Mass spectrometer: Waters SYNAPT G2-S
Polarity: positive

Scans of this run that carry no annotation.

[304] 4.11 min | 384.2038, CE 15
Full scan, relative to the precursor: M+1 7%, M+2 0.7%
m/z	Intensity
116.0596	13.0
119.0682	17.9
119.0849	11.9
121.0645	20.9
123.0839	25.0
133.1018	19.0
135.0801	13.4
145.1062	11.9
153.9525	18.6
157.0548	11.9
179.9526	12.7
284.7950	13.8
329.1679	17.5
384.2008	100.0

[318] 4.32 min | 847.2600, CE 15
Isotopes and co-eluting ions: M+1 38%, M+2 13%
m/z	Intensity
417.1143	3.7
435.1250	100.0
436.1288	18.5
437.1318	3.6

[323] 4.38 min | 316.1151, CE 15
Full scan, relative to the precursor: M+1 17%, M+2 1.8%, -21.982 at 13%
m/z	Intensity
157.8121	12.6
160.8309	14.1
167.0880	14.1
200.0834	17.4
204.1939	19.1
213.0578	40.3
228.0069	15.9
229.0519	56.9
257.0517	20.0
268.8255	17.9
275.0575	22.1
288.8965	26.2
291.8093	13.2
316.1164	100.0

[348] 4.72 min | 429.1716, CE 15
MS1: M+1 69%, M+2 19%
m/z	Intensity
117.0692	19.7
119.0850	7.7
145.1007	35.1
146.1045	6.4
163.0718	15.5
173.0981	9.1
174.0931	7.2
191.1005	11.6
191.1072	68.0
219.1006	38.5
253.1405	100.0
254.1417	9.3
409.7324	6.5
418.4108	8.7

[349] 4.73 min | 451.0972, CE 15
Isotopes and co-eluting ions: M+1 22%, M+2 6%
m/z	Intensity
175.0434	8.1
203.0728	12.2
229.0505	13.2
229.0581	8.8
257.0482	6.0
266.9318	9.7
274.1435	7.1
275.0583	100.0
275.1211	10.1
275.1469	9.2
275.1606	11.7
276.0618	10.6
277.1801	23.9
413.2691	6.0

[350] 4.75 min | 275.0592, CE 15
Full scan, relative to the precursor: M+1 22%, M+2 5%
m/z	Intensity
107.0489	47.0
117.0695	41.4
132.9046	56.7
133.9111	100.0
141.0688	43.3
150.9158	81.7
159.1195	39.4
162.8712	37.5
163.0733	35.6
201.0453	42.7
201.0507	44.6
201.0620	44.2
225.0794	30.8
229.0571	31.4

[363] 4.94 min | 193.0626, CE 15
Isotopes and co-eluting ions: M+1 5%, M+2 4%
m/z	Intensity
105.0363	60.0
105.0735	46.7
109.1015	80.0
113.9650	49.6
113.9687	13.1
115.0558	35.0
117.0664	88.3
123.0464	83.3
135.0459	100.0
139.0652	28.3
153.0737	30.0
166.0398	41.7
179.0890	25.0

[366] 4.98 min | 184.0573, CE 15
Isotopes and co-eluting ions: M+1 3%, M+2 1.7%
m/z	Intensity
102.9547	63.4
103.9208	34.2
108.0676	58.5
124.9563	48.8
125.0094	100.0
128.0504	39.0
128.0609	39.0
150.9682	51.2
154.0782	48.8
157.1018	36.6
158.0579	36.6
171.0779	48.8

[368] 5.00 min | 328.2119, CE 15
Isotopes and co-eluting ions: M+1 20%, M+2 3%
m/z	Intensity
125.0964	32.3
145.1023	38.1
174.1523	29.0
177.8219	26.4
180.0008	34.2
209.8737	95.5
210.8713	29.7
221.0510	29.0
230.8836	30.3
249.8348	41.9
251.7843	34.2
284.7208	32.3
326.1613	25.8
328.2141	100.0

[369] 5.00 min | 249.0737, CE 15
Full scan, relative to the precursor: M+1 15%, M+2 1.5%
m/z	Intensity
103.0532	24.1
132.9051	73.6
135.0837	41.7
146.0390	19.8
149.9066	100.0
150.9153	28.0
161.0597	51.6
167.9156	22.5
174.0602	23.6
176.0601	19.8
178.0842	23.6
197.9828	25.2
199.0976	19.8
203.1058	31.3

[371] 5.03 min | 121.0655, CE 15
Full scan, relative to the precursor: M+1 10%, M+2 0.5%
m/z	Intensity
120.0466	100.0

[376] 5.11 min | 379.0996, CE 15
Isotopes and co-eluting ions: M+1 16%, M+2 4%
m/z	Intensity
104.0644	24.1
119.0852	19.2
131.0488	33.5
135.0408	23.1
151.0479	18.2
159.1179	100.0
177.1259	38.4
230.1236	19.2
273.7965	21.2
277.1416	16.2
302.1513	16.7
302.3777	16.2
304.8536	31.5
326.7014	17.2

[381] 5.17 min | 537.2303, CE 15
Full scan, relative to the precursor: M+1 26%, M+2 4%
m/z	Intensity
153.0592	53.5
204.0990	47.0
221.9645	56.2
229.7586	47.0
301.0684	48.3
306.0813	53.5
335.9418	52.2
343.1921	71.8
360.1146	79.7
361.1915	100.0
376.7050	58.8
427.1378	49.6
452.9337	43.1
488.9838	41.8

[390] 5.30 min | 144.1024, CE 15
m/z	Intensity
138.3726	100.0
144.1011	60.0

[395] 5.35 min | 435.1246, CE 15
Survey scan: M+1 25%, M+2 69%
m/z	Intensity
215.0743	68.6
217.0900	14.1
219.0448	16.0
229.1010	12.7
259.0876	12.7
259.0959	77.1
259.1487	25.1
261.0777	17.3
273.9248	12.7
301.1042	19.3
314.0420	12.7
355.1108	12.7
359.1068	12.7
435.1274	100.0

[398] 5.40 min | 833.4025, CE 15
m/z	Intensity
272.0935	50.8
329.1180	55.8
370.2470	54.1
389.1240	57.4
416.9265	54.1
421.1504	50.8
516.0103	41.0
524.3168	42.6
536.8417	49.2
657.7114	59.0
673.3632	100.0
688.9868	42.6
729.9324	95.1
787.5336	52.4

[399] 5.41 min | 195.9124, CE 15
m/z	Intensity
107.8585	75.8
108.0601	75.8
110.0714	87.3
112.1124	54.2
113.9643	56.3
128.0639	60.3
129.0701	100.0
130.0626	87.9
135.9030	69.7
139.9624	69.5
164.0615	84.9
176.9997	51.5
184.1157	63.6

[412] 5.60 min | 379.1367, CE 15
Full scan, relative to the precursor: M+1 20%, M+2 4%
m/z	Intensity
117.0714	41.9
130.0766	23.7
199.9658	18.5
213.1250	18.5
216.0730	21.1
217.1595	23.3
224.8905	28.0
246.9219	37.9
249.0702	20.3
269.0155	23.3
283.2039	18.5
301.6716	18.5
331.0214	25.0
379.1350	100.0

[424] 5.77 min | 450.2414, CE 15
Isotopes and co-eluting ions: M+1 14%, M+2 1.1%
m/z	Intensity
105.0692	28.2
124.0761	25.4
131.9890	26.1
159.1135	31.7
193.0481	24.0
204.0467	27.5
217.0301	44.4
259.1635	28.9
275.1596	100.0
275.1660	34.8
277.1377	68.4
277.1687	30.7
277.1768	48.7
293.0714	26.8

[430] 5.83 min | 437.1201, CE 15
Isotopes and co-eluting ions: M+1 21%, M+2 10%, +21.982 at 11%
m/z	Intensity
110.9768	72.4
123.1167	79.3
141.0673	91.4
176.0282	72.4
186.1354	70.7
189.0530	87.9
246.0277	58.6
253.1351	65.5
259.0919	70.7
270.1007	68.9
280.7993	58.6
297.1237	74.1
334.0322	62.1
363.1484	100.0

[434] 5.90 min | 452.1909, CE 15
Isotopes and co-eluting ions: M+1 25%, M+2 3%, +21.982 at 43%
m/z	Intensity
131.0513	28.2
181.0950	24.0
182.9335	24.0
183.1085	23.6
255.0329	22.8
261.1429	20.7
276.1590	41.7
277.1389	27.9
277.1762	100.0
278.1747	35.6
278.1855	18.2
279.1599	49.7
279.1918	51.5
280.1640	21.1

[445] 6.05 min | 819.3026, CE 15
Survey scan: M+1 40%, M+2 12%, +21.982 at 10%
m/z	Intensity
185.0249	50.0
398.7933	52.7
419.0548	45.9
421.1472	100.0
440.6766	90.5
473.7862	58.1
500.2034	52.7
502.1320	60.8
507.2729	59.5
548.6799	44.6
593.2277	48.7
634.6616	58.1
719.8055	52.7
774.9196	56.7

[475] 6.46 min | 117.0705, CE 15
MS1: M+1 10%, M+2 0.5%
m/z	Intensity
102.0444	100.0

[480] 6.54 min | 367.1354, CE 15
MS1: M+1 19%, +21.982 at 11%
m/z	Intensity
105.0697	73.8
123.0148	93.6
144.9815	69.4
145.1007	100.0
173.1012	93.6
199.0298	79.9
204.1029	82.2
205.0902	90.3
235.0243	71.0
237.0041	95.2
288.1649	77.4
289.1452	74.2
313.1000	80.6
349.2208	93.6

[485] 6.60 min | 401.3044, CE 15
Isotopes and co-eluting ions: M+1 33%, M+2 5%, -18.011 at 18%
m/z	Intensity
133.1032	3.8
242.1261	8.5
265.1508	6.3
331.2091	100.0
332.2132	13.2

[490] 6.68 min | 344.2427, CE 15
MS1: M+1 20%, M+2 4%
m/z	Intensity
109.1033	37.1
115.0969	41.6
122.1070	46.1
123.1173	71.8
125.1111	43.8
145.1024	52.8
153.0402	44.9
159.1179	39.3
161.0952	56.2
200.1617	100.0
233.1376	38.2
249.1169	49.4
273.1256	41.6
344.2431	79.8

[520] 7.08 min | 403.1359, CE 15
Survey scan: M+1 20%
m/z	Intensity
118.0673	52.4
119.0881	60.6
135.0457	78.7
139.8152	65.6
183.1188	72.1
197.0977	70.2
200.0855	55.8
215.1003	57.4
227.1061	72.1
251.1845	70.3
288.0437	73.8
333.1276	57.4
376.1030	75.4
395.4798	100.0

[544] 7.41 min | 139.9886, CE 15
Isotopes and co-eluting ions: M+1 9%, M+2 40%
m/z	Intensity
100.9568	100.0

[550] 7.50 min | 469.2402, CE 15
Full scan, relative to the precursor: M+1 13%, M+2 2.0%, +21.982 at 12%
m/z	Intensity
107.0497	72.4
159.1210	28.3
185.0106	30.1
202.0256	41.9
210.0209	32.7
251.1026	59.3
293.2076	100.0
293.2278	42.5
294.2141	30.1
295.2227	52.2
318.9450	32.7
355.2621	54.9
423.1230	39.8
429.1824	38.9

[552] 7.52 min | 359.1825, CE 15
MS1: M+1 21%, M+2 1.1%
m/z	Intensity
100.9941	35.4
108.9303	39.3
119.0852	37.9
133.8384	47.4
150.1019	37.1
159.9959	41.0
164.9050	44.2
187.1519	34.7
293.1467	41.0
302.7780	47.5
337.7181	35.5
341.1812	63.0
347.8566	36.3
359.1791	100.0

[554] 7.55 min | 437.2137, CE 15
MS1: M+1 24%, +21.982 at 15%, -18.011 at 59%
m/z	Intensity
110.9136	76.0
172.0070	98.0
176.1484	100.0
178.9942	66.0
226.0536	74.0
250.2123	94.0
263.1923	70.0
263.2333	82.0
309.1273	78.0
311.1325	82.0
352.0955	86.0
397.1488	98.0
402.4393	70.0
404.2252	78.0

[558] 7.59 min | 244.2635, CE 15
m/z	Intensity
102.8508	53.3
109.1174	86.7
120.9668	53.3
131.0851	90.0
144.0773	76.7
148.9855	70.0
157.0616	70.0
160.1003	63.3
161.0953	90.0
164.9027	100.0
170.1075	70.0
176.8596	56.7
185.0625	70.0
203.1407	53.3

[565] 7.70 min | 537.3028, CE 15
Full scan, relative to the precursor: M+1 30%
m/z	Intensity
140.0777	3.7
331.3912	4.2
361.2314	48.8
362.2336	10.5
395.1808	5.0
435.1927	4.4
435.2040	10.2
448.6822	4.2
449.2215	3.6
479.2938	14.4
490.1219	6.9
519.2924	29.6
520.3003	7.1
537.3021	100.0

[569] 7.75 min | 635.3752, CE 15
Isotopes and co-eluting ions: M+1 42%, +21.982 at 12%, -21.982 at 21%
m/z	Intensity
313.1042	44.6
346.9720	24.7
398.2515	27.5
459.3387	100.0
459.3560	32.2
460.7483	28.5
461.3487	23.7
475.3149	28.5
488.7058	25.6
536.1640	32.3
555.2076	46.5
560.3627	23.7
575.1730	23.7
635.3738	29.5

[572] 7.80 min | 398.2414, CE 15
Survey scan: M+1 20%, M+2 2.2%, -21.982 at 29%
m/z	Intensity
382.2136	0.6
398.2408	100.0

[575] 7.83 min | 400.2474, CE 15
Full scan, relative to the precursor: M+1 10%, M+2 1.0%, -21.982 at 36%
m/z	Intensity
105.0686	32.8
117.0697	84.4
165.0922	32.8
202.8970	39.1
203.1392	53.1
203.1467	96.9
219.1743	45.3
227.0226	37.5
253.1935	43.8
271.0925	50.0
299.1832	40.6
302.1068	45.3
366.2419	50.0
400.2508	100.0

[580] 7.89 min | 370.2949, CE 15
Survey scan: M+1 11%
m/z	Intensity
107.0878	36.5
122.9761	78.6
158.1229	34.6
171.1162	59.5
228.0505	36.5
237.1489	36.5
243.0644	46.1
254.2030	34.6
269.2708	46.1
289.1382	59.6
298.2729	55.8
329.2473	100.0
354.9514	36.5
355.2629	78.9

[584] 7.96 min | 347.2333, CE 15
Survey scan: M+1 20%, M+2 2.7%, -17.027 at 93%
m/z	Intensity
115.0589	32.2
115.0955	41.1
121.0151	37.5
129.0666	64.3
143.0894	69.6
159.0825	33.9
160.0317	48.2
161.1289	48.2
173.1352	100.0
176.0143	35.7
185.1282	64.3
188.0815	58.9
193.0566	51.8
206.1309	42.8

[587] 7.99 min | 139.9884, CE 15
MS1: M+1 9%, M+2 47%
m/z	Intensity
100.9549	66.3
100.9594	41.0
109.9430	34.2
112.9911	61.0
121.0361	36.6
126.0794	34.2
126.1296	63.4
135.1335	100.0
136.9684	61.0
138.0269	36.6

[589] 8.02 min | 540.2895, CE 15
m/z	Intensity
131.0090	47.0
184.8941	45.5
220.9215	39.4
341.2454	42.4
357.8517	45.5
363.2239	31.8
387.7589	34.8
398.1212	36.4
417.9523	40.9
418.1785	45.5
464.3142	100.0
481.4612	48.5
493.6904	31.8
507.8943	66.7

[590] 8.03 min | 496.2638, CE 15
m/z	Intensity
117.0265	100.0
121.0992	45.2
144.1013	45.2
149.0986	35.7
164.9319	57.1
183.0115	57.1
238.8889	45.2
249.9902	69.0
266.3225	45.2
319.2611	61.9
359.7189	45.2
400.2654	81.0
428.2079	95.2
496.2576	81.0

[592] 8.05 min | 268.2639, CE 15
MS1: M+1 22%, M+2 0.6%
m/z	Intensity
119.0072	42.3
129.0650	38.2
139.8239	38.2
141.0743	58.8
165.1304	47.1
169.8034	57.4
172.1328	57.4
175.2132	100.0
176.8090	50.0
213.0737	47.1
226.8408	47.1
248.7892	38.1
252.2500	39.7
268.2631	85.3

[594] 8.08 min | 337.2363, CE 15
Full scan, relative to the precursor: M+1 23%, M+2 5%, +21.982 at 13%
m/z	Intensity
119.0893	53.6
133.0683	37.6
159.0656	28.7
161.1310	33.3
165.8723	55.1
196.0960	27.5
198.9126	31.9
204.1621	33.3
213.8345	33.3
257.1862	50.7
258.8515	29.0
259.2112	56.5
329.7759	44.9
337.2322	100.0

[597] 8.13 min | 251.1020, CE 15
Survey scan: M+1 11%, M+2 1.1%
m/z	Intensity
102.9342	18.6
122.8421	15.4
126.0929	17.8
126.8376	17.7
127.9585	18.6
140.8756	22.1
150.1172	25.7
153.0084	16.2
186.9178	18.2
193.1203	15.0
207.2108	17.0
207.9750	22.9
213.1847	16.2
251.1022	100.0

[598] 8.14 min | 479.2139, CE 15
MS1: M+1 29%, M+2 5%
m/z	Intensity
112.9888	10.7
147.0809	11.5
202.2522	12.6
251.1010	100.0
275.3042	13.0
279.1725	11.1
287.1454	11.8
333.9531	15.3
334.0410	12.6
365.6605	14.9
407.3490	17.2
435.9199	11.5
452.5093	19.8
456.2637	17.9

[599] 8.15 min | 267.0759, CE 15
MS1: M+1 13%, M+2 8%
m/z	Intensity
116.9525	34.0
127.0878	36.2
154.0785	31.9
163.0026	36.2
196.0638	29.8
214.8772	40.4
219.0868	29.8
221.0435	29.8
227.0992	31.9
251.0777	100.0

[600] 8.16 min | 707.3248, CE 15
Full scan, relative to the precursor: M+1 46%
m/z	Intensity
198.8878	51.9
356.9043	55.6
366.9634	48.1
374.1999	59.3
403.1517	44.4
419.7774	55.6
450.3471	85.2
463.7537	50.0
474.6795	40.7
493.1585	100.0
549.1304	61.1
556.2335	51.9
684.3900	48.1
687.7075	74.1

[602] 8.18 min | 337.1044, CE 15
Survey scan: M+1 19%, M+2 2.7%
m/z	Intensity
114.0852	27.7
144.1325	29.0
157.1038	45.2
167.9754	29.0
180.0174	20.9
203.2582	21.6
212.8209	27.0
216.9585	23.6
222.8338	25.0
245.0757	20.9
255.2816	20.3
270.7493	23.6
290.0669	21.6
337.1078	100.0

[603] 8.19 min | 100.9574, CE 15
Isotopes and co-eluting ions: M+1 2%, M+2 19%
m/z	Intensity
100.6122	100.0

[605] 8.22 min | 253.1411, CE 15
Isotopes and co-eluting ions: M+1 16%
m/z	Intensity
109.0785	61.8
109.1023	70.6
131.0014	70.6
172.9100	44.1
193.0897	100.0
196.1144	61.4
198.1242	49.5
223.0638	55.9
223.0741	47.1
227.1117	55.9
236.1676	79.4

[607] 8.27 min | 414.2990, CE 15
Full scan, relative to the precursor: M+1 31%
m/z	Intensity
119.8769	23.0
133.1048	42.3
153.0645	33.8
155.0121	31.4
178.0316	33.8
233.0643	23.0
237.1560	36.3
295.2419	42.3
315.0242	38.7
331.1711	31.4
358.7064	49.6
396.2234	100.0
396.2307	91.5
398.2343	26.6

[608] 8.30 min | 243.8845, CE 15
m/z	Intensity
115.9643	37.8
123.0540	40.6
128.0623	54.1
142.9985	56.7
147.0915	91.9
161.1071	100.0
167.0649	37.8
173.0700	86.5
183.1211	40.6
199.1210	40.6
226.1039	51.4
227.0314	51.4

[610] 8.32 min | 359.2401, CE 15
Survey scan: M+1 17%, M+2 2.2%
m/z	Intensity
118.8718	4.0
154.9292	4.3
154.9363	4.5
155.8104	3.4
167.8494	3.7
242.0990	3.8
296.1280	3.8
298.0648	3.5
308.2328	4.8
314.9682	3.7
318.9858	4.9
330.3285	3.5
356.9893	3.9
359.2411	100.0

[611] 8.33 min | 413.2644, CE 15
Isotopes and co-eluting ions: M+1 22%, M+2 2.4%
m/z	Intensity
133.1038	86.0
134.0965	81.4
148.1111	88.4
190.8028	65.1
196.2398	67.4
251.1768	53.5
271.1317	62.8
278.9242	100.0
339.2671	65.1
364.1621	88.4
382.7601	65.1
396.2433	65.1
402.7493	83.7
409.9334	81.4

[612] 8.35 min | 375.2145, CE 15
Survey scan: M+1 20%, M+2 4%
m/z	Intensity
112.9919	45.5
115.0524	100.0
130.0638	72.7
171.1174	42.4
184.8642	63.6
185.1209	63.6
233.9710	42.4
258.1907	100.0
268.1459	69.7
290.7738	63.6
302.1793	75.8
317.1321	48.5
333.2059	45.5
335.2000	57.6

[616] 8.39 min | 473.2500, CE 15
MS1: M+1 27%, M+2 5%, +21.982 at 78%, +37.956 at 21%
m/z	Intensity
107.1385	33.9
139.0495	47.4
156.9511	67.8
159.0737	39.3
220.9208	37.9
279.0939	46.1
281.1185	35.2
290.8047	35.2
341.7663	37.9
347.7640	35.2
398.1067	65.0
403.3274	35.2
473.2457	100.0
473.2568	84.2

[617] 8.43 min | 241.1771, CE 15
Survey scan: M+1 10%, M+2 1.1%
m/z	Intensity
113.9628	44.1
117.0676	36.8
130.0645	29.4
139.0872	20.6
157.8984	36.8
198.1048	100.0
225.0784	26.5

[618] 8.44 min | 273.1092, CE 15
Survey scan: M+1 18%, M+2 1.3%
m/z	Intensity
105.0714	75.0
110.1027	67.5
129.0720	37.5
131.0740	47.4
134.0988	100.0
178.0754	47.5
194.0827	45.0
246.1658	87.5

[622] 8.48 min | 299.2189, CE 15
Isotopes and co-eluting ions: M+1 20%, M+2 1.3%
m/z	Intensity
107.0866	28.9
112.0151	42.3
113.9643	36.3
125.8745	30.7
148.0527	40.4
163.0839	61.5
173.1317	40.4
175.0060	42.3
180.1007	30.8
184.0905	67.3
227.1071	55.8
255.1538	100.0
284.2302	36.5
285.1453	48.1

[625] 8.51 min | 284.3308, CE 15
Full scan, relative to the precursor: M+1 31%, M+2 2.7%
m/z	Intensity
128.0623	4.2
147.1341	4.6
156.1422	4.4
173.7909	5.1
174.0049	4.9
175.0148	4.6
175.0233	7.7
175.8628	4.2
180.8626	4.5
195.0188	6.5
227.0045	5.7
227.9378	5.2
263.1143	5.5
284.3311	100.0
